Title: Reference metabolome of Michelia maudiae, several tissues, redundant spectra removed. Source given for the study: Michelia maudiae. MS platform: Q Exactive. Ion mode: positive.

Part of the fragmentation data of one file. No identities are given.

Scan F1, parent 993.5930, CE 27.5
86.0970 ... 26
124.9999 ... 18
184.0733 ... 100
518.3240 ... 26

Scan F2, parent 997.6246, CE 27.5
86.0970 ... 25
124.9999 ... 18
184.0732 ... 100
520.3395 ... 26

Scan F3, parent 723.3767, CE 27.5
203.0526 ... 3
373.1832 ... 100

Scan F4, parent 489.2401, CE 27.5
69.4563 ... 14
77.2882 ... 1
82.4554 ... 2
457.1086 ... 1
489.2402 ... 100

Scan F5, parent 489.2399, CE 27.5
353.1118 ... 1
489.2402 ... 100

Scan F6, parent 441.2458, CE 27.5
79.0548 ... 1
85.0290 ... 1
100.1126 ... 1
105.0704 ... 1
111.0445 ... 1
147.0440 ... 1
170.1541 ... 1
198.1488 ... 1
203.0523 ... 1
210.1490 ... 1
397.1837 ... 1
441.2458 ... 100

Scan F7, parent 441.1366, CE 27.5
56.9656 ... 1
85.0289 ... 1
98.9753 ... 1
107.0495 ... 1
163.0393 ... 1
237.0286 ... 1
309.0921 ... 1
317.0828 ... 1
441.1366 ... 100

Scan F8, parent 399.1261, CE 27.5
57.0343 ... 1
69.0345 ... 1
70.0658 ... 1
85.0291 ... 1
97.0288 ... 1
98.9756 ... 1
101.0603 ... 1
107.0493 ... 1
116.9861 ... 1
129.0548 ... 1
131.0493 ... 1
136.0617 ... 1
147.0653 ... 1
163.0392 ... 1
202.0675 ... 1
211.0740 ... 1
237.0292 ... 1
399.1263 ... 100

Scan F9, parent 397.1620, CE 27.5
147.0440 ... 1
233.1145 ... 1
397.1620 ... 100

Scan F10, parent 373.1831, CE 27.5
69.5833 ... 2
373.1831 ... 100

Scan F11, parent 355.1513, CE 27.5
70.1698 ... 1
355.1515 ... 100

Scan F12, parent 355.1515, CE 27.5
70.9170 ... 1
187.0366 ... 1
355.1516 ... 100

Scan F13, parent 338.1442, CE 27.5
67.0549 ... 1
79.0548 ... 1
81.0704 ... 1
93.0702 ... 1
95.0860 ... 1
107.0858 ... 1
147.0436 ... 1
172.9525 ... 1
338.1442 ... 100

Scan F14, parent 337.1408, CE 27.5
67.0549 ... 1
81.0703 ... 1
107.0860 ... 1
109.1014 ... 2
116.9861 ... 1
147.0440 ... 1
337.1407 ... 100

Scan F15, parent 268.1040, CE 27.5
136.0618 ... 100
268.1040 ... 7

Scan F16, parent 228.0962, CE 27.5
56.9656 ... 30
57.0708 ... 63
60.0816 ... 89
67.0550 ... 79
69.0707 ... 36
81.0708 ... 51
85.0655 ... 32
91.0550 ... 31
95.0861 ... 100
109.1016 ... 37
110.1052 ... 26
119.0492 ... 30
144.0682 ... 27
147.0443 ... 73
168.0578 ... 47
175.1478 ... 44
202.9202 ... 31
